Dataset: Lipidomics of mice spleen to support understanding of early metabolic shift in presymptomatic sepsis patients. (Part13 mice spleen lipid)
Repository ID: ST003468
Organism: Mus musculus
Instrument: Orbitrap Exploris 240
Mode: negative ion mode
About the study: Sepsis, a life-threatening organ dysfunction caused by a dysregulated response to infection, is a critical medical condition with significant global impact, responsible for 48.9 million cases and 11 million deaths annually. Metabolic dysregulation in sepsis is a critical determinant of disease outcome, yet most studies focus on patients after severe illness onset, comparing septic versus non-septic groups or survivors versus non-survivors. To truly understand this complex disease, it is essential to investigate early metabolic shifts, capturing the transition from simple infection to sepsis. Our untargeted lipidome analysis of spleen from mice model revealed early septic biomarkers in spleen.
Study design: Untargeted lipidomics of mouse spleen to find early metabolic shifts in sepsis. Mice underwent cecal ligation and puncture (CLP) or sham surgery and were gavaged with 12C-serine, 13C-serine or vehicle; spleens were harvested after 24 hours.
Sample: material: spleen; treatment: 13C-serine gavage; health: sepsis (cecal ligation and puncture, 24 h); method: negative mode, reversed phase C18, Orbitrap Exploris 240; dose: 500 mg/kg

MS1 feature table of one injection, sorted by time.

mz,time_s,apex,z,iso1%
203.074,817,9.3e5,-,-
1176.110,817,7.4e5,-,-
1132.134,817,6.6e5,-,-
1009.131,817,6.1e5,-,-
1131.134,817,5.0e5,-,-
1228.212,817,4.5e5,-,-
848.649,818,6.3e5,1,71
201.071,818,5.4e5,-,-
521.082,818,5.3e5,-,-
1189.229,818,4.4e5,-,-
1061.637,818,3.9e5,-,-
861.184,818,1.3e6,1,85
860.638,818,9.5e5,1,48
935.112,818,5.7e5,-,-
1326.195,818,4.6e5,-,-
790.144,818,4.1e5,-,-
835.186,818,3.8e5,-,-
995.079,818,3.6e5,1,86
821.631,818,3.3e5,-,-
1272.206,819,1.5e6,1,100
899.646,819,1.4e6,1,53
1262.180,819,1.3e6,1,88
936.110,819,7.0e5,-,-
639.127,819,5.7e5,1,57
1010.130,819,4.9e5,-,-
789.144,819,4.6e5,-,-
938.108,819,3.4e5,-,-
891.196,819,3.4e5,-,-
1183.192,819,2.9e5,1,96
859.205,819,2.6e5,-,-
730.575,820,4.7e5,1,59
1216.146,820,2.7e5,-,-
1151.188,820,1.3e6,1,99
1254.147,820,8.9e5,-,-
1012.134,820,3.5e5,-,-
967.633,820,3.3e5,1,56
491.359,820,2.7e5,-,-
1314.158,820,1.8e5,-,-
1159.238,821,1.0e6,1,111
1252.146,821,4.2e5,-,-
1131.261,821,2.3e5,1,85
830.607,821,1.7e5,-,-
1211.153,822,2.7e5,1,110
1130.262,822,1.9e5,-,-
1413.158,822,1.7e5,1,96
1277.099,822,1.4e6,1,123
206.973,822,1.1e6,-,-
1255.147,822,6.7e5,1,100
1292.172,822,5.2e5,-,-
886.654,822,5.1e5,1,59
1240.166,822,2.6e5,1,53
883.690,822,1.9e5,-,-
844.606,822,1.8e5,-,-
780.591,823,9.9e5,1,54
754.575,823,6.2e5,1,43
221.025,823,2.4e5,-,-
848.577,823,2.2e5,-,-
210.950,823,2.0e5,-,-
683.528,823,1.8e5,-,-
769.622,824,3.0e5,1,51
256.955,824,1.9e5,-,-
1065.222,824,6.9e5,1,96
1205.059,824,4.9e5,1,111
1084.147,824,4.2e5,-,-
1076.116,824,4.0e5,1,86
1367.153,824,3.7e5,-,-
936.669,824,3.6e5,1,76
1253.066,824,3.5e5,1,64
1295.108,824,3.1e5,1,127
1251.066,824,2.6e5,1,105
1338.066,825,2.5e5,1,106
1440.075,825,2.1e5,-,-
1087.217,826,3.1e5,-,-
1427.118,826,3.1e5,-,-
1086.218,826,2.7e5,-,-
1085.218,826,2.2e5,-,-
521.082,826,8.7e5,1,45
1042.121,826,6.5e5,1,64
977.231,826,6.4e5,1,88
1040.123,826,5.4e5,1,81
1050.150,826,5.4e5,1,68
661.109,826,4.5e5,1,47
1191.097,826,3.8e5,1,89
910.652,826,3.0e5,1,65
834.189,826,2.2e5,1,71
1032.090,826,1.9e5,1,69
862.184,827,5.5e5,1,80
861.183,827,5.4e5,-,-
1223.125,827,5.3e5,1,40
1181.207,827,4.9e5,1,67
964.211,827,4.2e5,-,-
1431.117,827,3.1e5,-,-
715.572,827,2.5e5,-,-
1195.099,827,2.4e5,-,-
1174.200,827,2.3e5,-,-
833.188,827,2.0e5,-,-
1215.138,827,1.8e5,-,-
1391.003,828,3.8e5,1,62
1176.105,828,1.9e5,1,66
1379.221,828,2.3e5,-,-
1340.068,828,1.7e5,-,-
1039.215,829,1.1e6,1,88
1077.187,829,3.2e5,1,80
912.671,829,2.5e5,1,76
1075.186,829,2.5e5,1,106
1174.111,829,2.1e5,-,-
664.588,830,1.5e6,1,45
772.586,830,6.0e5,1,62
628.544,830,4.7e5,1,42
654.560,830,4.5e5,-,-
1323.107,830,4.4e5,1,103
1101.254,830,1.0e6,-,-
655.563,830,4.8e5,1,65
927.678,830,4.0e5,1,52
706.559,830,2.4e5,-,-
297.153,830,1.8e5,-,-
871.662,831,1.6e6,1,63
1146.093,831,1.4e6,1,99
1145.093,831,1.2e6,-,-
1060.242,831,1.2e6,1,47
1095.219,831,1.2e6,1,51
567.088,831,1.1e6,1,41
461.116,831,1.1e6,1,44
1103.252,831,1.0e6,1,69
990.646,831,8.5e5,1,69
803.105,831,7.8e5,1,77
1009.130,831,6.1e5,1,76
893.155,831,5.8e5,-,-
1193.097,831,5.0e5,1,54
507.121,831,5.0e5,1,42
1057.045,831,4.8e5,1,41
895.155,831,4.1e5,1,63
1379.109,831,3.9e5,1,114
939.646,831,3.4e5,-,-
1114.227,831,3.3e5,-,-
1123.235,831,2.6e5,-,-
1400.031,831,2.3e5,1,79
995.079,831,2.3e5,1,75
906.634,831,2.2e5,-,-
953.590,831,2.1e5,1,95
938.632,831,2.1e5,-,-
808.668,831,2.0e5,-,-
789.144,831,2.0e5,-,-
1021.577,831,1.9e5,-,-
980.615,831,1.8e5,-,-
867.650,831,1.8e5,-,-
1249.216,832,1.1e6,1,77
1268.224,832,9.7e5,-,-
1247.217,832,6.6e5,1,124
1163.219,832,6.1e5,1,77
798.601,832,4.0e5,1,52
984.628,832,3.5e5,1,74
912.625,832,3.3e5,1,84
1058.635,832,2.6e5,-,-
1006.618,832,1.9e5,1,99
1052.617,832,1.7e5,-,-
896.643,832,9.4e5,1,63
833.674,832,3.3e5,1,38
964.631,832,2.5e5,-,-
1472.345,832,2.5e5,-,-
1279.293,832,2.2e5,1,109
527.447,832,2.2e5,-,-
1416.158,832,1.9e5,1,63
1383.872,832,1.7e5,-,-
818.628,833,1.0e6,1,51
1263.138,833,9.7e5,1,118
1429.118,833,4.8e5,-,-
493.242,833,2.6e5,-,-
1432.120,833,2.2e5,1,67
1413.161,833,1.8e5,1,97
1473.124,833,1.7e5,1,114
758.591,833,1.4e6,1,46
703.581,833,4.2e5,-,-
1270.226,833,3.3e5,-,-
1380.222,833,3.0e5,1,113
1303.212,833,2.5e5,1,102
1356.187,833,2.1e5,-,-
806.607,834,6.9e5,1,51
1373.161,834,1.7e5,-,-
1336.196,835,8.2e5,1,119
1341.191,835,4.9e5,1,71
1326.177,835,1.4e6,1,95
1353.188,835,4.3e5,-,-
1386.169,835,2.5e5,-,-
1038.235,836,1.5e6,1,90
298.047,836,1.4e6,-,-
1273.305,836,1.3e6,1,83
1037.234,836,1.2e6,-,-
1248.501,836,1.2e6,1,88
1101.190,836,1.1e6,-,-
1013.198,836,9.5e5,1,42
299.044,836,8.6e5,-,-
203.074,836,8.1e5,-,-
816.179,836,7.6e5,1,77
304.914,836,6.0e5,-,-
654.559,836,4.4e5,-,-
1363.288,836,4.3e5,-,-
1387.170,836,4.0e5,-,-
1361.292,836,3.8e5,-,-
877.215,836,3.7e5,-,-
1027.088,836,3.4e5,-,-
951.167,836,3.3e5,-,-
201.071,836,2.6e5,-,-
1102.256,837,1.2e6,1,77
1346.223,837,8.8e5,1,112
1011.199,837,8.5e5,1,94
1101.263,837,8.0e5,-,-
935.111,837,6.7e5,1,91
913.662,837,6.6e5,-,-
1260.288,837,5.8e5,1,68
1100.273,837,3.3e5,-,-
1282.287,837,3.2e5,-,-
1029.236,837,3.0e5,-,-
1206.066,837,2.5e5,-,-
1086.212,837,2.4e5,-,-
1269.222,837,7.4e5,-,-
1340.191,837,6.8e5,-,-
1185.195,837,2.7e5,-,-
1180.178,839,8.0e5,1,56
671.099,839,4.9e5,1,64
1015.200,839,2.8e5,-,-
593.122,839,2.6e5,-,-
1183.269,839,9.5e5,1,96
1202.191,839,4.0e5,-,-
1303.214,839,2.7e5,-,-
1323.109,839,2.7e5,1,99
1113.306,839,2.7e5,-,-
1253.068,839,1.9e5,-,-
1271.228,839,1.8e5,-,-
1277.101,840,1.5e6,1,127
1194.161,840,7.9e5,1,92
1193.160,840,4.8e5,-,-
1192.161,840,3.7e5,-,-
1184.128,840,2.9e5,-,-
1379.221,840,2.5e5,1,113
1302.209,840,1.8e5,-,-
1186.126,840,1.7e5,-,-
806.606,841,5.9e5,1,57
820.643,841,1.9e5,1,43
1131.132,841,1.8e5,-,-
995.077,842,5.8e5,1,100
1133.132,842,2.1e5,1,65
1328.039,842,2.0e5,1,104
1340.068,842,1.9e5,1,57
1319.145,842,1.9e5,1,123
1155.164,843,1.2e6,1,83
1154.163,843,9.6e5,-,-
1144.133,843,8.7e5,1,86
1121.239,843,7.5e5,1,66
1038.234,843,6.4e5,-,-
1233.265,843,3.9e5,1,109
803.106,843,3.7e5,-,-
1330.041,843,2.9e5,1,109
805.105,843,2.8e5,-,-
846.658,843,2.7e5,-,-
1083.242,843,2.0e5,1,60
894.157,843,2.0e5,1,75
1081.244,843,2.0e5,-,-
1125.209,843,7.9e5,1,98
1114.227,843,4.0e5,-,-
856.688,843,3.3e5,-,-
1304.213,843,2.4e5,1,97
637.589,843,2.2e5,1,54
1292.156,843,2.1e5,1,52
1301.208,843,2.0e5,-,-
1217.225,843,1.7e5,-,-
748.136,844,5.9e5,-,-
1205.262,845,1.3e6,1,115
720.371,845,5.0e5,1,35
1369.151,846,7.9e5,-,-
1405.126,846,2.2e5,1,93
808.622,846,1.9e5,1,66
1417.155,846,1.8e5,-,-
1485.135,846,1.7e5,1,53
710.631,847,2.5e5,-,-
1413.158,847,2.2e5,-,-
1432.127,847,2.1e5,-,-
1278.299,847,1.9e5,1,125
1269.071,847,1.8e5,1,116
1151.193,847,1.0e6,-,-
678.604,847,9.1e5,1,49
692.620,847,5.8e5,1,53
756.591,847,5.0e5,1,45
1187.175,847,3.8e5,1,58
668.575,847,2.9e5,-,-
669.579,847,2.0e5,-,-
1400.230,847,1.9e5,-,-
695.595,847,1.9e5,-,-
682.591,847,1.8e5,1,47
1230.205,848,1.3e6,1,97
1152.193,848,1.2e6,-,-
1229.205,848,1.0e6,-,-
1180.199,848,5.8e5,1,54
1139.242,848,5.5e5,1,78
1150.141,848,5.4e5,-,-
935.113,848,4.4e5,1,82
1214.128,848,3.8e5,1,103
1185.179,848,3.4e5,1,91
652.589,848,2.8e5,1,40
1225.224,848,2.2e5,1,76
1373.177,849,3.2e5,1,69
1204.099,849,3.0e5,1,89
1421.178,849,2.9e5,-,-
1343.161,849,2.4e5,1,106
1174.206,849,1.7e5,-,-
910.659,849,4.8e5,1,49
389.077,849,3.0e5,1,35
978.645,849,1.8e5,-,-
1319.257,850,7.3e5,1,107
1241.237,850,6.1e5,1,121
832.644,850,5.7e5,1,57
995.077,850,4.4e5,1,91
1285.195,850,3.3e5,-,-
1346.158,850,3.2e5,1,78
1364.212,850,3.1e5,-,-
1260.176,850,2.3e5,1,90
1283.195,850,2.1e5,1,120
1306.210,850,2.0e5,-,-
1259.176,850,1.8e5,-,-
1314.201,850,1.7e5,-,-
521.083,850,9.1e5,1,43
1270.242,850,4.5e5,-,-
888.670,850,4.1e5,1,61
806.606,850,2.6e5,-,-
1287.193,850,2.1e5,1,54
1265.228,851,1.3e6,1,107
1143.207,851,4.5e5,1,90
611.132,851,3.0e5,-,-
1191.232,852,1.5e6,1,67
1402.182,852,1.3e6,1,82
1101.191,852,8.1e5,1,62
1401.185,852,7.3e5,-,-
1146.095,852,6.9e5,1,89
1145.095,852,6.0e5,-,-
1425.178,852,3.7e5,-,-
1018.740,852,3.4e5,1,62
1009.130,852,2.8e5,1,77
1191.099,852,2.4e5,1,101
1071.167,852,2.2e5,1,108
1353.192,852,1.1e6,-,-
298.047,852,9.9e5,-,-
203.087,852,8.5e5,-,-
789.144,852,8.5e5,-,-
299.044,852,7.8e5,-,-
678.605,852,6.6e5,1,50
1321.121,852,5.6e5,-,-
952.235,852,5.5e5,1,78
1335.304,852,4.7e5,1,114
791.144,852,4.5e5,1,43
1435.313,852,3.6e5,1,103
1334.304,852,3.2e5,-,-
671.100,852,2.9e5,-,-
914.685,852,2.7e5,-,-
729.177,852,2.7e5,-,-
1447.218,852,2.5e5,1,108
1265.140,852,2.5e5,-,-
1316.196,852,2.0e5,-,-
1473.124,852,2.0e5,1,125
241.056,853,1.5e6,-,-
1025.252,853,1.4e6,1,83
1347.324,853,1.0e6,1,125
1415.148,853,8.8e5,1,62
1099.272,853,8.6e5,1,100
1321.536,853,7.2e5,1,108
1420.246,853,6.2e5,1,78
951.234,853,4.7e5,-,-
877.143,853,3.9e5,-,-
849.662,853,3.4e5,-,-
203.074,853,3.1e5,-,-
1433.322,853,2.6e5,1,91
1356.296,853,2.4e5,1,107
1377.248,853,2.2e5,1,79
331.087,853,2.1e5,-,-
330.838,853,2.0e5,-,-
330.588,853,2.0e5,-,-
201.071,853,1.8e5,-,-
596.101,853,1.7e5,-,-
927.678,854,1.4e6,1,59
1323.116,854,8.3e5,1,83
445.085,854,8.1e5,1,38
995.664,854,5.8e5,1,55
1130.265,854,5.8e5,1,113
1129.264,854,5.1e5,-,-
1431.119,854,3.6e5,-,-
989.648,854,2.9e5,-,-
1041.214,854,2.9e5,-,-
1063.653,854,2.7e5,-,-
876.682,854,2.5e5,-,-
1057.636,854,1.8e5,-,-
851.661,854,1.8e5,-,-
1419.237,854,1.7e5,-,-
1464.196,854,1.9e5,1,50
818.158,854,1.8e5,-,-
1375.253,854,1.8e5,-,-
1410.215,855,7.7e5,1,131
1414.212,855,6.8e5,-,-
1245.247,856,2.0e5,-,-
817.158,856,1.9e5,-,-
893.155,856,9.0e5,1,77
685.543,856,4.4e5,1,46
